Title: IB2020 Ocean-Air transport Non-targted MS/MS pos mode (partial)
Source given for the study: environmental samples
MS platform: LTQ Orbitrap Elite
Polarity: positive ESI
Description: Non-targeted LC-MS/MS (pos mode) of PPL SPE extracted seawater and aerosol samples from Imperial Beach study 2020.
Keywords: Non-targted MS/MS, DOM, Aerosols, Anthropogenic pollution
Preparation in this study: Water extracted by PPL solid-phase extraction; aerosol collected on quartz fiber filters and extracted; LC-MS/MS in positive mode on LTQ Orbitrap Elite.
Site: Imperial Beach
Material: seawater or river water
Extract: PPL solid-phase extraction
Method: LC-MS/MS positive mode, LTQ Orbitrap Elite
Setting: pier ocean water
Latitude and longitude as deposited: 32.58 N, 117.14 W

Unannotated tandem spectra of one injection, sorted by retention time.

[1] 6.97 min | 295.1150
• 295.1111 [9999]
• 277.1770 [632]
• 277.1191 [613]
• 249.1293 [496]
• 267.1350 [431]
• 253.1572 [374]
• 289.0642 [369]
• 163.1113 [342]
• 259.1683 [324]
• 277.1430 [309]
• 267.1748 [303]
• 235.1486 [285]
• 235.1116 [283]
• 253.1216 [259]
• 225.1277 [249]
• 151.1114 [247]
• 249.1849 [242]
• 137.0960 [233]
• 279.0443 [228]
• 217.1226 [226]
• 259.1327 [226]
• 249.1643 [224]

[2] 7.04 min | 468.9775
• 468.9763 [9999]
• 174.0670 [1180]
• 169.0126 [533]
• 175.0747 [527]
• 186.0154 [180]
• 326.9504 [126]
• 342.0722 [119]
• 300.9710 [99]
• 324.0611 [63]
• 327.0490 [50]

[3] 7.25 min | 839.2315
• 711.3161 [9999]
• 549.2641 [4868]
• 712.3192 [4248]
• 550.2675 [1681]
• 387.2115 [414]

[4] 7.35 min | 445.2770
• 445.2748 [9999]
• 301.1787 [120]
• 413.1922 [86]
• 298.2373 [84]
• 399.2162 [80]
• 427.2446 [80]
• 427.2072 [74]
• 95.0855 [73]
• 231.1379 [71]
• 383.2198 [68]
• 384.2742 [65]
• 381.2027 [59]
• 135.1166 [58]
• 121.1011 [58]
• 325.1788 [57]
• 213.1267 [57]
• 292.2628 [57]
• 373.2202 [56]
• 147.1170 [54]
• 201.1282 [53]
• 401.2282 [51]
• 175.1115 [51]

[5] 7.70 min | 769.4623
• 769.4595 [9999]
• 709.4384 [3891]
• 710.4417 [3547]
• 691.4272 [1113]
• 692.4303 [862]
• 751.4454 [699]
• 752.4505 [316]
• 673.4183 [309]
• 711.4341 [251]
• 674.4086 [188]

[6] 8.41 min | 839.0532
• 547.2488 [9999]
• 549.2641 [2409]
• 647.6025 [595]
• 172.9252 [583]
• 668.9349 [485]
• 68.0974 [473]
• 111.1462 [440]
• 711.5994 [438]
• 366.8730 [421]
• 549.6069 [415]
• 780.9686 [413]
• 808.8139 [413]
• 344.1058 [413]

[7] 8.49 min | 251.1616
• 251.1611 [9999]
• 219.1373 [128]
• 233.1898 [97]
• 233.1514 [84]
• 191.1429 [72]
• 177.1274 [67]
• 209.1321 [67]
• 223.1108 [63]
• 223.1493 [55]

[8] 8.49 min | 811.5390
• 811.5355 [9999]
• 184.0722 [72]
• 104.1064 [64]
• 528.2774 [60]

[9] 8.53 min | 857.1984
• 693.3068 [9999]
• 531.2544 [2663]
• 695.3226 [2257]
• 694.3101 [1234]
• 347.0934 [798]
• 533.2689 [548]
• 519.1660 [496]
• 365.1043 [479]

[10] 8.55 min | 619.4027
• 619.4006 [9999]
• 184.0730 [154]
• 104.1061 [55]

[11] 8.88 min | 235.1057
• 235.1055 [9999]
• 151.0385 [5678]
• 111.0532 [2297]
• 152.0418 [288]

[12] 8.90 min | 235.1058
• 235.1057 [9999]
• 151.0387 [4777]
• 111.0532 [1787]

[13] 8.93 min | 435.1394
• 412.1220 [9999]
• 430.1328 [6713]
• 407.1169 [5141]
• 389.1055 [1571]
• 435.1393 [1548]
• 394.1104 [1097]

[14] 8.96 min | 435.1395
• 412.1225 [9999]
• 407.1174 [7411]
• 430.1334 [6474]
• 389.1064 [2136]
• 435.1395 [1410]
• 394.1110 [1030]

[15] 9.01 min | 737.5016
• 737.4988 [9999]
• 737.6122 [309]

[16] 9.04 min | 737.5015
• 737.4986 [9999]
• 737.6126 [303]
• 737.6614 [274]

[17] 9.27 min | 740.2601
• 574.3710 [9999]
• 575.3737 [5986]
• 576.3821 [4956]
• 577.3878 [1820]
• 132.1010 [994]
• 578.3915 [702]
• 192.1225 [678]
• 480.2952 [638]
• 400.2300 [597]
• 612.3403 [532]
• 440.2613 [466]
• 520.3234 [443]

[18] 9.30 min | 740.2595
• 574.3715 [9999]
• 576.3817 [5102]
• 575.3743 [4074]
• 577.3849 [1008]
• 612.3474 [752]
• 400.2289 [703]
• 578.3917 [684]
• 440.2607 [655]
• 190.1060 [500]
• 132.1007 [483]
• 740.2497 [478]

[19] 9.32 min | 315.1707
• 315.1691 [9999]
• 170.0849 [6396]
• 154.1078 [3269]
• 297.3332 [417]
• 283.1128 [336]
• 114.9607 [329]
• 186.1641 [315]
• 153.1015 [310]
• 297.1830 [272]

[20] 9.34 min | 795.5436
• 795.5409 [9999]
• 795.6696 [352]
• 795.7234 [337]

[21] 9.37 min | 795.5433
• 795.5404 [9999]

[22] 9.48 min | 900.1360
• 574.3715 [9999]
• 572.3561 [9765]
• 573.3600 [2007]
• 575.3752 [1675]
• 132.1013 [1337]
• 608.3337 [1061]
• 190.1066 [963]
• 736.2447 [951]
• 576.3875 [873]
• 320.1692 [872]
• 494.3096 [820]
• 738.2577 [809]
• 610.3481 [771]
• 400.2318 [604]
• 440.2625 [462]
• 264.1433 [454]
• 248.1486 [451]
• 192.1225 [423]

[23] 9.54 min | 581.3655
• 581.3648 [9999]
• 184.0727 [2284]
• 185.0765 [433]
• 207.1379 [116]
• 107.0854 [113]
• 121.1011 [108]
• 95.0854 [105]
• 133.1007 [105]
• 165.0904 [101]
• 119.0851 [100]
• 81.0696 [99]
• 145.1010 [96]

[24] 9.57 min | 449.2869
• 449.2861 [9999]
• 421.1326 [6684]
• 426.1381 [2668]
• 444.1488 [2123]
• 403.1220 [1913]
• 383.0965 [716]
• 408.1267 [274]

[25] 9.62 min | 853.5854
• 853.5814 [9999]
• 184.0731 [131]
• 104.1073 [94]
• 353.2897 [58]
• 849.6763 [57]
• 342.9500 [53]
• 453.4380 [52]
• 176.9090 [51]
• 305.9053 [51]

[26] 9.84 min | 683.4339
• 683.4317 [9999]

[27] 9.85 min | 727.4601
• 727.4572 [9999]

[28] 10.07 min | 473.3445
• 473.3426 [9999]
• 455.3091 [65]

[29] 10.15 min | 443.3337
• 443.3329 [9999]
• 142.9380 [77]

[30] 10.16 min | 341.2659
• 341.2649 [9999]
• 340.3927 [1661]
• 341.3946 [560]

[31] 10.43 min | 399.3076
• 399.3080 [9999]
• 399.2708 [1091]

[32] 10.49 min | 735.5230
• 735.5198 [9999]
• 498.3721 [98]
• 236.1482 [74]
• 121.0671 [62]
• 149.0619 [62]
• 184.0719 [57]

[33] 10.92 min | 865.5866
• 786.6288 [9999]
• 455.3328 [6108]
• 785.6248 [3862]
• 456.3359 [3847]
• 367.2771 [516]

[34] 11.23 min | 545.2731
• 545.2691 [9999]
• 514.2339 [277]
• 425.3216 [257]
• 530.2289 [248]
• 502.2339 [162]
• 465.3104 [79]
• 515.2366 [79]
• 486.2392 [65]
• 124.9994 [56]
• 517.2548 [53]

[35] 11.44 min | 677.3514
• 677.3489 [9999]
• 557.3998 [312]
• 421.2140 [58]
• 309.2747 [55]
• 236.1448 [55]

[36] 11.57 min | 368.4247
• 368.4242 [9999]
• 324.3257 [55]

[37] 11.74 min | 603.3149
• 603.3120 [9999]
• 483.3642 [277]
• 421.2295 [104]
• 523.3547 [69]

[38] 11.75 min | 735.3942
• 735.3908 [9999]
• 615.4420 [267]
• 616.4438 [104]
• 498.3756 [92]
• 104.1074 [67]

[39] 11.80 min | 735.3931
• 283.2609 [9999]
• 615.4310 [8620]
• 558.4773 [8288]
• 311.2919 [6590]
• 385.1725 [6519]
• 197.2270 [4950]
• 372.3067 [4900]
• 276.7083 [4896]
• 655.7633 [4588]
• 104.1062 [4426]
• 131.9942 [4381]
• 264.0919 [4381]
• 101.9719 [4306]
• 662.4231 [4238]
• 107.0147 [4171]
• 110.1223 [3856]
• 85.1149 [3772]

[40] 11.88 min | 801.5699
• 801.5663 [9999]
• 104.1064 [269]
• 132.1011 [114]
• 601.3831 [72]

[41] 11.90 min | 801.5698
• 801.5663 [9999]
• 104.1064 [1463]
• 132.1009 [554]
• 186.1304 [170]
• 415.3840 [152]
• 79.9910 [144]
• 651.8203 [144]
• 332.9251 [143]
• 343.3286 [143]
• 471.4149 [140]
• 276.3068 [135]
• 419.4648 [133]
• 136.0704 [127]
• 764.5107 [126]
• 366.8105 [119]

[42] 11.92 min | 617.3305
• 617.3276 [9999]
• 435.2466 [4812]
• 355.2805 [1106]
• 497.3805 [473]
• 537.3737 [193]

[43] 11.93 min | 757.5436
• 757.5402 [9999]
• 309.2768 [163]
• 283.2621 [120]
• 486.3777 [51]

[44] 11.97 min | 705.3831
• 705.3744 [9999]
• 523.2990 [3120]
• 443.3325 [2055]
• 323.0857 [1284]
• 399.3084 [532]
• 474.3752 [368]
• 585.4291 [281]
• 475.3814 [257]
• 466.3131 [256]
• 456.3633 [255]
• 169.0470 [247]
• 144.1017 [230]
• 355.2806 [222]
• 279.0597 [213]
• 174.9181 [171]
• 337.4102 [159]
• 678.9002 [157]
• 370.3010 [156]
• 160.8007 [154]
• 467.1521 [149]
• 121.9580 [146]
• 101.9942 [143]

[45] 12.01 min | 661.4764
• 661.4677 [9999]
• 421.2657 [4121]
• 479.2726 [3322]
• 574.4418 [2605]
• 399.3066 [994]
• 128.0313 [940]
• 643.4642 [650]
• 575.4465 [572]
• 422.2685 [550]
• 403.2559 [491]
• 334.2342 [477]
• 556.4321 [395]
• 541.4026 [260]
• 355.2817 [240]
• 435.2820 [239]
• 279.0601 [229]
• 480.2733 [225]
• 489.3516 [223]
• 599.4730 [209]
• 644.4583 [168]

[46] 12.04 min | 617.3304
• 617.3276 [9999]
• 435.2464 [3188]
• 355.2799 [643]
• 497.3782 [311]

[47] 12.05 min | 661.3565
• 661.3549 [9999]
• 479.2726 [2027]
• 399.3065 [689]
• 541.4050 [370]
• 421.2660 [307]
• 574.4413 [204]
• 489.3532 [172]
• 355.2805 [127]
• 279.0592 [111]
• 405.2223 [110]

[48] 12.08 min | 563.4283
• 563.4266 [9999]
• 311.1454 [1268]
• 312.1496 [92]

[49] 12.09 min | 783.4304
• 555.2188 [9999]
• 783.4258 [4472]
• 556.2218 [2071]
• 270.9851 [1078]
• 273.1795 [809]
• 329.0268 [503]

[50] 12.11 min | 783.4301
• 555.2184 [9999]
• 783.4258 [4523]
• 556.2213 [2207]
• 270.9849 [1062]
• 273.1789 [923]
• 329.0264 [466]
• 309.2777 [453]

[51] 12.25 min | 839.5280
• 483.2904 [9999]
• 511.2849 [8612]
• 663.4926 [6835]
• 839.5244 [6708]
• 555.2896 [5346]
• 583.2844 [3776]
• 351.2293 [2119]
• 313.2722 [1988]
• 199.0203 [1454]
• 423.2707 [1242]
• 407.2532 [1141]
• 495.2709 [969]
• 335.2543 [964]
• 539.2944 [908]
• 664.4910 [655]
• 467.2970 [613]
• 521.2864 [607]
• 385.2734 [586]
• 393.2611 [567]
• 484.2940 [470]
• 489.3067 [419]

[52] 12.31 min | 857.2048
• 857.2013 [9999]
• 528.3629 [789]
• 631.4164 [604]
• 546.3777 [543]
• 231.1306 [346]
• 532.0037 [344]
• 100.1118 [330]
• 221.1395 [312]
• 311.9476 [307]
• 448.7530 [307]
• 359.1296 [305]
• 84.0370 [304]
• 198.9226 [302]
• 274.0954 [298]
• 355.9594 [294]
• 620.9520 [290]
• 379.6605 [286]
• 226.7687 [280]
• 64.0161 [276]
• 296.2104 [274]
• 63.8879 [270]
• 139.0378 [265]

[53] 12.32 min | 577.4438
• 577.4419 [9999]
• 325.1610 [1373]
• 326.1646 [205]
• 405.2241 [71]

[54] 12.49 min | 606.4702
• 606.4745 [9999]
• 348.2492 [6957]
• 334.2344 [1561]
• 379.2553 [419]
• 222.0854 [302]
• 195.1435 [300]
• 229.0150 [282]

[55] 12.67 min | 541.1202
• 541.1177 [9999]
• 353.2948 [641]
• 322.3053 [604]
• 290.2792 [598]
• 402.9640 [589]
• 99.9431 [586]
• 293.1625 [580]
• 275.1280 [568]
• 354.9563 [568]
• 202.9537 [542]
• 106.8820 [541]
• 119.1555 [535]
• 343.1099 [532]
• 460.5174 [530]
• 148.0832 [529]
• 59.0329 [503]
• 164.1239 [497]
• 77.9866 [485]
• 67.0642 [484]
• 75.9110 [472]
• 50.8986 [460]

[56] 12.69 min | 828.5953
• 828.5917 [9999]
• 400.3171 [1498]
• 494.3063 [596]
• 401.3213 [314]
• 522.3012 [271]
• 666.5341 [220]
• 504.2896 [136]
• 176.0187 [128]
• 588.0290 [128]
• 154.8352 [125]
• 239.1048 [124]
• 257.8305 [124]
• 601.2050 [124]
• 247.8990 [123]
• 505.4326 [120]
• 169.8177 [119]
• 593.4063 [118]
• 79.0618 [117]
• 87.9205 [116]
• 125.1058 [113]
• 91.0210 [113]
• 52.0326 [112]

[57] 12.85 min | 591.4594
• 591.4570 [9999]
• 311.1453 [1483]
• 312.1470 [89]
• 461.3154 [60]

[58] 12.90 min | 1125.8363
• 1125.8297 [9999]
• 556.0881 [456]
• 677.8539 [435]
• 227.9414 [420]
• 623.3461 [343]
• 809.0119 [332]
• 447.4132 [319]
• 770.6243 [312]
• 321.1306 [300]
• 268.7996 [291]
• 473.4683 [269]
• 471.3160 [249]

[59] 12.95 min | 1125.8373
• 1125.8324 [9999]
• 842.8715 [565]
• 72.8828 [553]
• 697.0253 [552]
• 705.9134 [510]
• 614.6386 [472]
• 91.9206 [470]
• 657.2483 [467]
• 77.9266 [465]
• 735.0737 [461]
• 236.0747 [455]
• 839.4792 [453]
• 1093.9452 [453]
• 67.0788 [449]
• 102.9485 [448]
• 429.6844 [442]
• 672.3143 [436]
• 147.1276 [433]
• 487.0670 [428]
• 136.8428 [428]

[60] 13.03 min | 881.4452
• 603.2182 [9999]
• 605.2336 [7211]
• 881.4414 [5659]
• 270.9850 [3210]
• 604.2207 [2737]
• 606.2363 [1839]
• 329.0262 [1822]
• 323.1945 [1791]
• 321.1783 [1528]
• 288.9955 [611]
